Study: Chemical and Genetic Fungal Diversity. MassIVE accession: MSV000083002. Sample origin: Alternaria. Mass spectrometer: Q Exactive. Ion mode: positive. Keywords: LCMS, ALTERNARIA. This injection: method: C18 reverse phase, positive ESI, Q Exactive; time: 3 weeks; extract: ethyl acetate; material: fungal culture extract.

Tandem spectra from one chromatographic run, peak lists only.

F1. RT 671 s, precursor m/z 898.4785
> 396.126   139
> 398.141   515
> 399.146   107
> 410.142   131
> 412.158   517
> 416.153   194
> 430.171   167
> 451.116   175
> 469.190   107
> 470.199   601
> 471.204   126
> 484.215   649
> 485.220   141
> 487.202   282
> 488.210   403
> 501.219   264
> 502.225   417
> 511.226   335
> 525.242   306
> 593.231   121
> 595.284   132
> 683.298   323
> 755.371   253
> 809.417   108
> 827.429   880
> 828.432   294
> 855.460   310
> 898.478   999

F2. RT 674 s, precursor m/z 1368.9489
> 327.078   26
> 383.140   118
> 439.203   397
> 440.207   45
> 495.266   999
> 496.269   129
> 551.329   615
> 552.332   101
> 607.391   514
> 608.394   90
> 663.453   847
> 664.456   163

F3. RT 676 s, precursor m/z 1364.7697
> 236.089   81
> 380.219   65
> 412.157   225
> 413.161   63
> 430.167   79
> 465.131   49
> 483.206   59
> 484.214   283
> 485.219   95
> 501.217   85
> 502.225   203
> 503.227   66
> 525.242   156
> 526.244   52
> 697.314   96
> 698.316   48
> 701.409   112
> 769.386   99
> 770.389   63
> 841.442   154
> 842.445   105
> 869.473   66
> 912.493   154
> 913.496   120
> 934.475   132
> 935.481   173
> 936.484   71
> 1364.771   999

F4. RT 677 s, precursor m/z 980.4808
> 309.279   57
> 410.141   86
> 412.157   304
> 412.281   64
> 430.168   134
> 440.189   63
> 453.183   58
> 465.133   66
> 483.207   68
> 484.214   454
> 485.219   66
> 501.218   181
> 502.225   315
> 525.241   244
> 607.246   77
> 609.298   61
> 679.301   50
> 697.313   151
> 769.386   144
> 823.432   53
> 841.443   412
> 842.444   92
> 869.477   117
> 894.482   59
> 912.494   999
> 913.496   241
> 934.474   76
> 980.481   240

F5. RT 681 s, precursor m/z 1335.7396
> 163.024   47
> 236.089   75
> 380.219   67
> 398.142   54
> 412.158   121
> 430.169   36
> 434.267   28
> 470.199   58
> 484.214   139
> 488.209   39
> 501.218   33
> 502.225   83
> 511.226   29
> 525.242   59
> 697.314   32
> 741.358   28
> 755.370   28
> 769.387   42
> 813.414   40
> 827.428   42
> 841.442   65
> 884.461   31
> 898.479   39
> 907.450   49
> 912.492   42
> 935.483   128
> 936.484   41
> 1335.737   999

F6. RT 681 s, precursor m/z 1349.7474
> 163.024   27
> 236.089   51
> 380.219   40
> 398.142   27
> 412.157   94
> 430.167   36
> 470.197   36
> 484.214   119
> 488.209   32
> 501.217   32
> 502.225   82
> 525.242   58
> 685.434   686
> 686.437   869
> 687.441   179
> 697.315   38
> 726.461   69
> 727.465   80
> 755.370   40
> 769.383   32
> 827.428   61
> 841.441   55
> 898.478   62
> 912.495   64
> 920.461   58
> 921.466   70
> 935.483   54
> 1349.753   999

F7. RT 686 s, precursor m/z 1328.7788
> 410.141   129
> 412.157   446
> 413.161   149
> 430.168   208
> 483.208   147
> 484.214   519
> 485.219   192
> 501.217   346
> 502.224   476
> 503.228   139
> 525.242   247
> 526.245   125
> 596.253   131
> 609.302   200
> 697.312   146
> 769.385   149
> 827.428   172
> 828.433   121
> 841.442   424
> 842.447   279
> 880.467   187
> 881.469   134
> 894.482   190
> 895.487   147
> 898.478   366
> 899.481   297
> 912.493   999
> 913.496   857

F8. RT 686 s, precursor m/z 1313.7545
> 398.142   319
> 412.157   696
> 430.169   301
> 453.187   181
> 465.132   173
> 470.199   327
> 483.206   273
> 484.214   863
> 485.223   201
> 487.204   190
> 488.209   279
> 501.219   400
> 502.225   521
> 511.227   181
> 525.241   373
> 697.315   192
> 769.388   213
> 813.413   515
> 827.426   396
> 841.445   588
> 842.448   228
> 880.472   171
> 884.462   999
> 885.471   229
> 898.478   889
> 899.484   214
> 912.493   789
> 913.499   389

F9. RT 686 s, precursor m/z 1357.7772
> 410.142   118
> 412.157   444
> 430.168   180
> 465.133   118
> 483.205   131
> 484.215   386
> 485.219   128
> 501.217   317
> 502.224   389
> 525.241   249
> 609.301   118
> 697.314   235
> 767.372   186
> 768.374   117
> 838.425   135
> 839.427   457
> 840.432   274
> 841.442   343
> 842.447   210
> 869.474   120
> 894.483   177
> 895.487   119
> 910.479   459
> 911.482   416
> 912.493   999
> 913.498   721
> 928.487   177
> 929.491   170

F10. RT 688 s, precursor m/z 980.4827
> 408.125   67
> 410.141   123
> 412.157   532
> 412.281   81
> 413.162   72
> 428.152   61
> 430.167   169
> 440.188   100
> 453.184   66
> 465.132   94
> 483.208   85
> 484.214   590
> 485.220   123
> 501.218   232
> 502.225   397
> 525.242   233
> 607.247   68
> 609.299   62
> 697.315   147
> 769.386   140
> 841.443   438
> 842.447   122
> 869.477   123
> 894.484   82
> 912.494   999
> 913.497   317
> 934.473   62
> 980.481   251

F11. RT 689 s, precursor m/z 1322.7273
> 163.024   54
> 222.074   51
> 236.089   67
> 366.203   44
> 380.221   47
> 398.141   133
> 399.144   43
> 412.158   115
> 416.153   44
> 470.198   158
> 471.204   44
> 484.215   148
> 485.222   47
> 488.210   95
> 501.219   44
> 502.224   69
> 511.227   71
> 525.244   59
> 813.407   47
> 827.433   53
> 841.438   50
> 898.477   43
> 912.497   70
> 913.491   43
> 921.469   92
> 922.472   61
> 935.483   43
> 1322.727   999

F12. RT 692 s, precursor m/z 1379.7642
> 236.089   44
> 380.219   37
> 410.140   39
> 412.157   149
> 428.152   30
> 430.168   44
> 450.261   32
> 465.131   46
> 484.214   141
> 485.221   26
> 501.218   44
> 502.225   106
> 525.241   75
> 607.243   31
> 609.299   38
> 623.239   39
> 697.313   70
> 767.370   61
> 769.383   37
> 839.428   53
> 841.443   66
> 869.477   28
> 910.479   36
> 912.493   91
> 935.469   38
> 950.469   125
> 951.473   50
> 1379.764   999

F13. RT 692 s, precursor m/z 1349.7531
> 163.024   33
> 236.089   77
> 380.219   53
> 398.142   47
> 410.140   32
> 412.157   151
> 430.169   44
> 440.189   29
> 465.131   45
> 470.199   67
> 484.214   168
> 485.221   28
> 488.210   38
> 501.219   32
> 502.225   100
> 525.241   69
> 609.300   33
> 697.312   38
> 755.370   40
> 769.384   44
> 827.428   71
> 841.442   59
> 898.477   70
> 912.494   58
> 920.463   52
> 921.467   78
> 935.482   41
> 1349.753   999

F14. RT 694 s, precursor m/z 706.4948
> 57.070   97
> 184.073   25
> 283.263   16
> 309.279   30
> 327.077   57
> 383.140   209
> 384.143   37
> 439.203   520
> 440.207   90
> 495.266   999
> 496.270   214
> 551.329   517
> 552.332   124
> 607.391   515
> 608.395   149
> 663.453   447
> 664.457   150

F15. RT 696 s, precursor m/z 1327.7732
> 398.142   117
> 410.141   142
> 412.157   575
> 430.168   207
> 440.188   124
> 465.131   150
> 470.198   195
> 483.209   131
> 484.214   641
> 485.222   116
> 488.210   107
> 501.218   322
> 502.225   386
> 525.242   290
> 596.255   107
> 609.299   176
> 697.312   151
> 755.369   111
> 769.385   195
> 827.429   314
> 841.443   489
> 869.473   117
> 880.468   165
> 894.482   184
> 898.478   870
> 899.482   193
> 912.494   999
> 913.497   260

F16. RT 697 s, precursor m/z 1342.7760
> 410.140   74
> 412.157   266
> 413.161   79
> 430.168   104
> 453.185   56
> 465.133   62
> 483.208   77
> 484.214   340
> 485.219   117
> 501.217   225
> 502.224   270
> 503.229   78
> 525.241   174
> 526.244   57
> 607.245   58
> 697.312   114
> 769.385   139
> 770.389   72
> 823.435   72
> 841.442   395
> 842.446   246
> 869.475   112
> 870.480   59
> 894.481   142
> 895.488   104
> 912.493   999
> 913.496   735
> 914.497   125

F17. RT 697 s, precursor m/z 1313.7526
> 398.141   236
> 412.158   239
> 416.151   80
> 430.170   115
> 470.199   269
> 484.214   301
> 485.221   74
> 487.201   151
> 488.209   186
> 501.217   204
> 502.225   198
> 511.225   140
> 525.242   166
> 683.297   102
> 755.370   111
> 813.413   266
> 827.428   345
> 841.443   210
> 842.443   89
> 855.457   117
> 866.450   94
> 880.470   130
> 884.461   711
> 885.464   183
> 898.477   999
> 899.480   252
> 912.493   335
> 913.497   161

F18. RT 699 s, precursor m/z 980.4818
> 410.141   89
> 412.157   426
> 412.282   74
> 413.161   66
> 428.151   51
> 430.167   140
> 440.189   70
> 453.185   65
> 465.132   87
> 483.207   73
> 484.214   487
> 485.220   82
> 501.218   203
> 502.225   317
> 525.242   239
> 607.246   73
> 609.300   54
> 679.304   55
> 697.313   145
> 769.386   125
> 841.443   390
> 842.446   110
> 869.475   125
> 894.484   70
> 912.494   999
> 913.497   304
> 934.478   70
> 980.482   247

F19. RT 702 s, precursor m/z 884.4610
> 396.126   250
> 398.141   944
> 398.269   161
> 399.147   139
> 412.161   240
> 416.153   376
> 426.178   132
> 437.100   149
> 439.169   173
> 451.116   150
> 456.220   128
> 469.191   209
> 470.199   999
> 471.207   168
> 484.217   220
> 487.202   545
> 488.209   771
> 489.214   130
> 511.226   508
> 579.215   134
> 581.269   130
> 669.282   280
> 741.354   241
> 812.433   130
> 813.413   764
> 814.416   241
> 841.446   284
> 884.464   881

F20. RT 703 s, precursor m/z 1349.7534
> 236.089   60
> 380.219   63
> 398.141   49
> 412.157   148
> 430.168   48
> 465.131   34
> 470.198   73
> 484.214   164
> 485.222   28
> 488.210   45
> 501.218   41
> 502.225   116
> 511.226   32
> 525.241   86
> 607.245   30
> 683.297   46
> 697.313   47
> 755.369   60
> 769.386   53
> 809.417   29
> 827.429   113
> 841.443   88
> 855.460   30
> 898.477   109
> 912.494   77
> 921.467   78
> 935.482   39
> 1349.753   999

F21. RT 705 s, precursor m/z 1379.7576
> 236.089   97
> 380.219   83
> 410.141   48
> 412.157   199
> 428.150   37
> 430.168   55
> 440.188   38
> 450.260   70
> 465.132   62
> 484.214   186
> 485.221   36
> 501.218   49
> 502.225   106
> 524.210   44
> 525.241   77
> 607.245   38
> 645.260   102
> 697.312   58
> 716.309   38
> 769.386   43
> 841.442   58
> 876.434   39
> 912.493   80
> 935.479   94
> 950.469   343
> 951.474   117
> 952.480   36
> 1379.761   999

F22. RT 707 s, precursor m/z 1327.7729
> 398.142   109
> 410.141   73
> 412.157   345
> 430.169   125
> 465.132   78
> 470.199   146
> 483.208   93
> 484.214   370
> 488.209   105
> 501.218   205
> 502.225   264
> 511.226   71
> 525.241   189
> 683.296   103
> 697.313   89
> 755.370   164
> 769.386   140
> 809.417   79
> 827.429   459
> 828.432   91
> 841.442   344
> 842.444   85
> 880.467   105
> 894.481   92
> 898.478   999
> 899.481   216
> 912.494   665
> 913.497   156

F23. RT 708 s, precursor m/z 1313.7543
> 309.279   87
> 398.141   238
> 412.158   224
> 416.151   101
> 470.199   267
> 484.215   243
> 485.220   85
> 487.202   173
> 488.209   194
> 501.218   205
> 502.224   192
> 511.226   127
> 525.241   123
> 683.296   98
> 755.369   92
> 813.413   229
> 827.428   350
> 828.431   84
> 841.443   174
> 842.444   90
> 855.461   118
> 880.467   132
> 884.462   637
> 885.466   175
> 898.478   999
> 899.481   304
> 912.495   262
> 913.497   171

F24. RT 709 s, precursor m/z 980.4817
> 408.127   50
> 410.140   126
> 412.157   529
> 412.283   87
> 413.161   55
> 430.167   176
> 440.189   83
> 453.185   61
> 465.131   107
> 483.208   89
> 484.214   607
> 485.219   97
> 501.217   209
> 502.225   415
> 525.242   295
> 607.246   86
> 609.298   75
> 679.304   50
> 697.314   159
> 769.386   156
> 823.433   52
> 841.443   438
> 842.447   111
> 869.475   134
> 894.482   63
> 912.494   999
> 913.497   330
> 980.482   232

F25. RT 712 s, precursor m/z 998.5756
> 410.142   98
> 412.157   577
> 413.161   104
> 428.151   63
> 430.167   200
> 440.189   75
> 465.131   101
> 483.208   103
> 484.214   571
> 485.219   167
> 501.218   185
> 502.225   455
> 503.226   96
> 525.241   280
> 607.245   63
> 609.294   66
> 697.316   141
> 769.382   149
> 770.392   68
> 823.432   94
> 841.442   470
> 842.447   190
> 869.474   154
> 870.472   66
> 894.481   85
> 912.494   999
> 913.497   493
> 914.499   104

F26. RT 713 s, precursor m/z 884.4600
> 384.126   166
> 396.125   180
> 398.142   748
> 399.146   134
> 412.161   278
> 413.165   143
> 416.152   323
> 426.177   139
> 439.170   147
> 451.117   174
> 456.218   157
> 469.191   176
> 470.199   999
> 471.205   228
> 484.216   275
> 487.202   461
> 488.209   676
> 502.229   135
> 511.226   436
> 581.269   149
> 669.285   234
> 741.354   273
> 812.435   167
> 813.415   944
> 814.419   309
> 841.444   347
> 866.452   159
> 884.463   995

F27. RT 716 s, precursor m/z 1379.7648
> 236.090   88
> 380.219   92
> 410.140   36
> 412.157   162
> 413.160   45
> 430.169   56
> 434.268   38
> 450.261   89
> 465.132   42
> 484.214   180
> 485.218   68
> 501.219   53
> 502.225   136
> 525.243   80
> 607.248   36
> 645.260   42
> 697.316   49
> 769.386   52
> 841.443   78
> 842.445   42
> 879.418   64
> 912.495   94
> 913.493   70
> 935.484   177
> 936.486   72
> 950.467   143
> 951.472   84
> 1379.758   999

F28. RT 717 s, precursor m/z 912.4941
> 408.126   93
> 410.141   218
> 412.157   886
> 412.281   129
> 413.161   126
> 428.152   98
> 430.167   315
> 440.188   140
> 465.132   133
> 483.207   173
> 484.214   999
> 485.220   185
> 501.217   453
> 502.225   803
> 503.230   114
> 525.242   251
> 596.254   91
> 607.245   113
> 609.299   115
> 679.303   138
> 697.313   182
> 769.386   214
> 823.433   92
> 841.443   684
> 842.446   248
> 869.475   245
> 870.477   93
> 912.494   791

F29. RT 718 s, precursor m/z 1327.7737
> 398.142   96
> 412.157   277
> 430.169   97
> 465.132   68
> 470.199   146
> 483.208   86
> 484.214   327
> 488.209   102
> 501.218   176
> 502.225   236
> 525.241   152
> 683.297   90
> 697.313   84
> 755.371   147
> 769.386   107
> 809.417   71
> 827.428   419
> 828.431   94
> 841.442   303
> 842.445   76
> 855.457   76
> 880.467   108
> 894.484   100
> 897.496   88
> 898.478   999
> 899.481   248
> 912.493   624
> 913.496   187

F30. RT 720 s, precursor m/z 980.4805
> 410.141   118
> 412.157   498
> 412.282   80
> 413.160   71
> 428.150   58
> 430.167   158
> 440.189   97
> 465.133   93
> 483.207   71
> 484.214   602
> 485.220   102
> 501.217   196
> 502.225   404
> 503.229   61
> 525.241   241
> 607.246   74
> 609.299   65
> 697.313   136
> 769.386   146
> 823.433   57
> 841.443   387
> 842.448   102
> 869.475   132
> 894.484   69
> 912.494   999
> 913.497   292
> 934.474   65
> 980.480   233
